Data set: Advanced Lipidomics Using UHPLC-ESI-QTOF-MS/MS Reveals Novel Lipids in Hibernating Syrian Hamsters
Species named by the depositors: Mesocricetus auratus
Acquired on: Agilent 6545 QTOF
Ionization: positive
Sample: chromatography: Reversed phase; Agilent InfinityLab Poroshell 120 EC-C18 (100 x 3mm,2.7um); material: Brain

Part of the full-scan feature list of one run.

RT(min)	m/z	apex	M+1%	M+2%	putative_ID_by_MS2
3.91	408.308	3.2e3	-	-
3.91	244.190	2.1e3	-	-
3.94	824.564	9.3e3	45	10
3.97	792.574	7.4e3	41	-
3.97	809.572	4.0e3	-	-
3.97	830.550	2.1e3	56	-
4.02	457.326	2.5e3	-	-
4.02	417.336	2.0e3	-	-
4.04	399.369	4.0e3	34	-
4.12	428.388	3.1e3	-	-
4.15	394.345	3.7e3	22	-
4.20	381.297	4.0e3	24	-
4.20	536.371	2.4e3	30	-
4.29	497.395	3.9e3	33	-
4.32	702.214	5.9e3	57	50
4.32	439.342	4.1e3	34	-	C26H47O5+
4.32	743.240	2.6e3	46	51
4.32	783.663	2.1e3	65	-
4.32	474.379	2.0e3	-	-
4.34	381.298	1.7e4	24	4
4.34	359.316	9.9e3	22	-
4.34	391.284	7.8e3	32	-
4.34	341.305	3.8e3	-	-
4.34	376.343	3.8e3	27	-
4.34	149.023	2.2e3	-	-
4.34	747.592	2.2e3	-	-
4.39	367.336	2.8e4	26	4
4.39	385.346	9.8e3	29	-
4.39	395.305	2.9e3	21	-
4.39	409.320	2.6e3	29	-
4.39	635.462	2.3e3	39	-
4.41	788.544	9.5e3	43	-
4.41	371.316	4.4e3	33	-
4.41	790.557	4.2e3	48	-
4.41	449.337	3.1e3	-	-
4.43	401.342	1.7e5	25	3
4.46	823.658	2.1e4	55	16
4.49	764.544	6.5e3	43	-
4.54	788.543	7.3e3	42	-
4.58	748.548	7.7e3	46	15
4.58	399.325	4.6e3	26	-
4.67	746.533	3.3e3	58	-
4.68	806.554	4.0e3	53	-
4.70	788.543	7.1e3	36	-
4.72	581.452	6.4e3	40	11
4.72	790.559	4.8e3	-	-
4.77	368.425	7.7e3	33	-
4.79	779.555	2.0e3	42	-
4.80	763.559	3.2e3	-	-
4.83	817.258	4.3e3	80	57
4.83	776.231	3.9e3	69	66
4.85	772.548	4.9e3	37	-
4.88	761.545	2.2e3	51	-
4.90	591.473	3.1e3	35	-
4.95	776.581	8.9e4	41	9
4.95	799.565	2.9e3	-	-
4.95	834.633	2.9e3	49	-
4.98	338.342	4.4e3	26	-
5.02	802.595	7.0e3	52	16
5.03	814.557	6.3e3	43	24
5.03	657.235	2.0e3	26	-
5.05	654.577	5.7e3	43	10
5.05	1065.041	2.2e3	115	-
5.05	1087.025	1.9e3	110	-
5.07	638.583	4.7e3	42	11
5.11	748.548	3.0e3	-	-
5.11	764.544	2.5e3	-	-
5.11	409.326	2.2e3	-	-
5.17	636.567	4.4e3	39	-
5.20	776.581	1.1e5	40	9
5.20	792.576	1.1e5	41	9
5.20	850.628	8.5e3	44	14
5.20	798.562	6.6e3	-	-
5.20	834.632	4.9e3	52	17
5.20	818.590	3.4e3	-	-
5.30	774.565	3.7e4	42	-
5.30	802.595	5.6e3	41	-
5.42	800.579	2.6e3	60	-
5.46	891.277	2.6e3	83	70
5.46	850.250	1.9e3	80	63
5.53	657.235	5.2e3	30	9
5.53	941.475	2.9e3	95	-
5.53	952.466	2.3e3	95	-
5.57	774.565	1.7e4	40	-
5.66	820.606	3.6e3	43	19
5.72	367.336	5.0e3	38	-
5.79	804.610	5.2e3	50	15
5.80	429.372	3.7e3	-	-
5.87	774.564	5.8e3	-	-
5.93	675.542	2.7e3	40	-
5.99	102.128	9.6e3	-	-
6.05	599.503	2.0e3	48	-
6.11	776.580	1.7e4	43	10
6.11	820.606	6.5e3	43	13
6.13	804.611	5.3e3	45	16
6.21	1568.863	1.9e3	79	41
6.21	1546.882	1.9e3	83	38
6.24	589.461	4.6e3	43	12
6.29	802.595	3.4e3	48	-
6.32	383.331	8.5e3	34	-
6.38	744.598	2.5e3	58	-
6.39	726.588	2.1e3	57	-
6.50	793.549	2.5e3	54	16
6.51	752.522	2.9e3	-	-
6.58	678.506	3.5e3	41	-
6.61	719.533	4.2e3	47	14
6.62	852.524	1.9e3	49	-
6.62	751.588	1.9e3	-	-
6.63	808.560	2.0e3	-	-	C42H81NO11S [M+H]+
6.64	728.603	8.0e3	43	11
6.65	750.585	3.2e3	-	-
6.68	385.347	2.7e4	26	5
6.69	130.159	2.0e3	-	-
6.73	769.548	2.9e3	51	-
6.74	728.522	3.5e3	54	-
6.98	577.519	3.1e3	42	-
7.15	128.954	2.4e3	-	-
7.21	640.587	4.6e3	47	-
7.21	725.557	4.8e3	39	15
7.23	395.305	3.5e3	-	-
7.23	759.565	2.8e3	49	-
7.23	423.336	2.8e3	24	-
7.25	703.576	1.2e5	38	7
7.25	429.289	2.7e3	-	-
7.25	733.549	2.4e3	49	-
7.28	627.534	7.8e3	47	11
7.28	577.519	7.7e3	39	8
7.28	598.486	3.2e3	48	-
7.28	887.564	2.5e3	61	21	C47H83O13P [M+H]+
7.28	656.539	2.4e3	45	-
7.30	909.545	4.4e3	50	21
7.30	771.514	4.0e3	38	-
7.32	706.539	9.8e4	37	7
7.35	764.591	1.0e4	38	12
7.37	369.351	3.2e3	29	-	C27H45+
7.39	443.305	3.1e3	30	-
7.39	457.321	2.4e3	-	-
7.42	409.321	3.2e3	28	-
7.42	735.587	2.7e3	48	-
7.42	536.504	2.6e3	36	-
7.42	758.625	2.0e3	44	-
7.44	594.557	1.5e4	36	8
7.44	864.622	8.2e3	49	12
7.44	880.507	3.5e3	52	14
7.44	902.489	2.3e3	49	15
7.46	806.570	2.7e4	45	11
7.46	836.544	2.6e4	46	13
7.46	858.525	6.3e3	47	15
7.49	784.509	2.9e3	45	-
7.51	762.528	1.0e4	39	-
7.55	729.591	2.0e4	42	9
7.55	751.572	2.0e3	47	-
7.57	790.608	3.7e4	39	9
7.58	732.556	2.1e5	42	7
7.58	754.536	8.7e3	41	-
7.67	764.523	2.5e4	41	9
7.69	786.505	3.9e3	51	-
7.72	788.544	5.7e3	-	-
7.76	789.547	2.6e3	34	-
7.78	782.570	3.7e4	44	10
7.78	840.622	4.9e3	46	13
7.80	721.549	6.4e3	40	11
7.89	705.591	2.4e3	39	-
7.92	522.597	2.2e3	40	-
7.92	812.543	2.1e3	47	-
7.95	821.580	4.8e3	49	15
7.95	780.552	4.2e3	40	-
8.00	816.622	3.7e3	59	15
8.03	747.567	1.4e5	40	8
8.03	758.570	4.7e4	43	9
8.03	706.539	4.6e4	37	8
8.03	577.519	1.7e4	39	10
8.03	740.523	9.7e3	45	13
8.03	711.494	8.5e3	36	10
8.03	805.618	4.3e3	57	16
8.03	733.475	3.4e3	42	11
8.03	689.511	3.3e3	61	-
8.10	717.590	2.8e3	45	-	SM 35:1;O2, C40H81N2O6P [M+H]+
8.17	720.554	1.1e4	41	11
8.19	881.564	2.2e3	60	21
8.24	773.580	5.5e3	48	13
8.29	797.580	3.6e3	56	17
8.30	756.553	4.1e3	48	-
8.38	761.581	1.3e4	41	11
8.39	577.519	7.4e3	41	-
8.39	725.510	2.3e3	49	14
8.46	746.570	1.5e4	42	13
8.57	748.527	5.9e3	45	12
8.57	784.585	3.0e3	-	-
8.68	605.550	2.9e3	45	11
8.78	718.574	1.9e3	-	-
8.79	225.131	2.2e3	-	-
8.80	744.598	1.2e4	47	-
8.80	726.588	8.3e3	50	14
8.80	766.581	2.0e4	-	-
8.82	802.651	2.6e3	55	17
8.84	767.583	9.3e3	25	6
8.90	668.618	4.5e3	-	-
8.93	669.622	2.1e3	-	-
8.97	538.519	8.2e3	37	-
8.97	724.527	2.7e3	-	-
8.97	598.579	2.6e3	-	-
8.98	560.501	6.0e3	42	8
8.98	520.509	5.2e3	-	-
8.99	596.573	3.4e4	36	-
9.00	521.512	1.9e3	-	-
9.10	835.591	4.6e3	48	13
9.10	769.562	3.3e3	48	18
9.10	731.609	8.1e5	42	9
9.10	753.590	9.6e4	39	9
9.10	789.659	7.4e3	44	14
9.11	104.107	3.1e3	-	-
9.14	1465.169	6.6e3	90	37
9.14	755.071	4.0e3	49	-
9.14	1487.151	2.9e3	99	46
9.19	734.574	2.4e6	47	10
9.19	792.626	7.1e5	44	10
9.19	756.554	1.6e5	39	8
9.19	1468.135	3.1e4	91	35
9.19	772.526	9.3e3	44	15
9.19	838.556	8.4e3	41	-
9.19	1490.116	6.7e3	94	37
9.19	757.055	5.7e3	18	-
9.21	864.551	2.9e3	43	-
9.21	841.530	2.5e3	44	-
9.24	810.601	2.6e3	56	19	PC 38:4, C46H84NO8P [M+H]+
9.30	840.570	2.0e3	58	19
9.37	750.587	3.2e4	39	10
9.37	786.658	2.0e4	48	12
9.37	892.655	6.6e3	54	18
9.39	834.602	2.9e4	51	12
9.39	728.605	2.1e4	40	10
9.39	586.518	7.8e3	34	8
9.39	710.594	3.3e3	44	11
9.39	1494.148	2.9e3	84	37
9.39	856.583	2.1e3	46	22
9.39	766.560	2.0e3	54	-
9.41	622.590	6.2e4	42	7
9.41	790.560	1.0e4	45	-
9.41	546.525	9.4e3	39	10
9.44	564.537	1.9e4	41	9
9.44	1510.165	2.6e3	110	48
9.44	812.542	2.5e3	55	-
9.48	760.591	3.0e6	56	13
9.48	818.642	8.0e5	47	11
9.48	782.571	2.1e5	45	8
9.48	1520.170	8.5e4	92	39
9.48	1542.149	1.3e4	95	43
9.48	864.572	1.0e4	45	11
9.51	798.543	1.1e4	45	14
9.51	783.071	1.1e4	18	-
9.51	1162.359	2.7e3	135	-
9.51	540.304	2.4e3	-	-
9.53	867.546	2.9e3	51	18
9.53	890.566	2.6e3	49	-
9.62	721.509	1.8e5	45	8
9.62	663.455	5.9e4	42	8
9.65	685.436	2.4e3	44	-
9.69	792.555	5.4e4	42	10
9.69	814.536	8.4e3	52	-
9.69	836.517	3.6e3	55	-
9.72	850.606	5.1e3	49	16
9.72	768.596	2.3e3	52	16
9.74	844.654	2.0e4	45	13
9.74	808.582	3.7e3	52	-
9.76	786.602	7.1e4	41	10
9.76	826.676	4.3e3	56	17	C48H91NO9 [M+H]+
9.79	808.665	3.3e3	56	19
9.79	848.658	2.4e3	70	-
9.81	740.520	3.7e3	43	13
9.84	718.539	2.2e4	39	9
9.84	868.653	2.8e3	63	14
9.88	810.601	2.4e4	44	11
10.01	748.585	4.4e3	43	-
10.06	733.622	1.1e4	43	11
10.11	744.554	1.1e4	43	12
10.11	532.440	6.1e3	32	13
10.13	537.395	3.3e3	34	-
10.15	573.466	1.6e4	37	9
10.15	515.413	3.5e3	-	-
10.15	766.535	2.3e3	45	-
10.19	775.597	1.5e4	43	10
10.19	790.543	6.4e3	-	-
10.19	610.588	3.1e3	33	11
10.19	812.520	2.7e3	49	-
10.21	768.555	4.0e4	42	10
10.24	826.607	2.4e3	49	16
10.26	832.663	4.4e3	54	16
10.26	934.602	2.2e3	59	27
10.26	890.638	2.0e3	60	24	C48H91NO11S [M+H]+
10.28	810.682	9.5e3	55	15
10.28	752.601	5.1e3	39	13
10.28	788.672	5.0e3	50	14
10.28	792.671	2.5e3	45	13
10.31	730.619	4.0e3	40	12
10.33	745.621	2.4e3	58	-	SM 37:1;O2, C42H85N2O6P [M+H]+
10.43	748.586	6.7e3	41	15
10.45	718.574	3.8e3	52	18
10.61	225.131	2.2e3	-	-
10.62	753.547	2.1e3	47	19
10.68	222.112	6.5e3	-	-
10.78	744.589	2.1e3	64	-
10.81	774.602	1.6e4	-	-
10.83	119.090	5.5e3	-	-
10.84	775.605	6.8e3	27	-
10.84	128.954	2.1e3	-	-
10.84	720.590	6.8e3	45	12
10.96	776.559	8.7e3	47	-
10.96	779.564	2.6e3	-	-
10.99	798.540	2.0e3	-	-
11.13	768.587	2.3e3	53	-
11.13	746.607	5.8e4	40	9
11.14	702.543	1.8e4	42	10
11.14	812.697	4.6e3	67	18
11.14	834.679	1.9e3	68	21
11.15	724.524	3.7e3	45	14
11.21	804.658	2.6e3	51	16
11.23	794.612	5.8e4	44	10
11.23	772.629	2.5e4	42	11
11.23	754.619	1.6e4	50	14
11.23	810.585	2.0e3	58	-
11.23	876.613	2.0e3	59	17
11.24	830.683	1.4e4	49	13
11.29	820.629	5.0e4	43	11
11.29	798.646	1.6e4	50	12
11.29	856.698	1.3e4	56	13
11.29	780.635	1.2e4	51	12
11.29	696.650	3.8e3	46	14
11.29	786.612	3.0e3	52	-
11.31	728.559	2.1e4	42	9
11.31	772.523	2.1e3	52	-
11.33	752.558	1.3e4	47	11
11.33	750.541	4.4e3	45	-
11.33	774.540	3.2e3	44	15
11.36	624.606	8.1e5	40	7
11.36	566.552	1.6e5	31	5
11.36	588.534	1.0e5	34	5
11.36	548.541	8.8e4	34	5
11.36	1154.077	1.4e4	84	26
11.36	604.506	5.0e3	36	15
11.43	759.639	9.1e4	41	9
11.43	781.622	1.2e4	42	11
11.45	762.603	6.5e5	40	10
11.45	820.655	2.1e5	45	9
11.45	784.583	4.6e4	40	8
11.45	785.652	9.3e3	46	11
11.45	838.632	4.7e3	51	18
11.45	866.585	3.3e3	52	-
11.45	800.556	2.1e3	51	-
11.47	667.645	2.3e3	-	-
11.50	778.618	3.4e4	46	-
11.50	824.662	6.8e3	48	15
11.50	806.648	4.9e3	-	-
11.50	882.714	3.1e3	64	-
11.50	794.592	2.2e3	49	-
11.52	814.688	1.9e4	47	13
11.52	756.635	1.7e4	43	12
11.52	738.624	2.9e3	61	27
11.54	788.620	1.8e6	49	12
11.54	846.672	5.8e5	49	12
11.54	810.600	1.5e5	45	9
11.54	650.620	1.9e4	39	10
11.54	804.629	1.2e4	46	-
11.54	796.585	9.5e3	57	16
11.54	782.650	7.5e3	51	14
11.54	892.601	7.3e3	55	13
11.54	826.573	7.1e3	57	16
11.54	840.704	6.8e3	54	17
11.54	811.101	5.9e3	28	-
11.54	1576.224	5.5e3	106	51
11.54	592.566	4.6e3	38	11
11.54	828.692	2.9e3	-	-
11.54	574.555	2.3e3	33	-
11.54	614.548	2.2e3	-	-
11.57	895.576	3.7e3	38	12
11.57	568.335	3.0e3	27	-
11.59	814.633	5.9e4	46	11
11.59	872.686	1.8e4	48	13
11.59	811.669	6.2e3	-	-
11.59	818.590	4.5e3	53	-	PS 38:1, C44H84NO10P [M+H]+
11.59	836.615	4.0e3	66	-
11.62	746.570	4.9e4	37	8
11.62	796.628	3.3e4	-	-
11.62	775.645	1.6e4	33	-
11.62	774.646	1.6e4	-	-
11.62	768.552	1.1e4	40	-
11.62	739.569	9.0e3	38	-
11.62	832.698	5.6e3	52	-
11.62	790.536	4.4e3	40	-
11.62	734.613	4.2e3	44	-
11.62	758.221	3.5e3	57	42
11.62	799.248	2.7e3	-	-
11.62	800.249	2.2e3	77	-
11.64	822.644	2.2e4	44	-
11.64	800.661	9.5e3	-	-
11.64	858.713	4.1e3	-	-
11.64	568.565	2.7e3	-	-
11.64	395.305	2.3e3	25	-
11.64	716.558	2.2e3	33	-
11.66	830.647	1.7e4	43	13
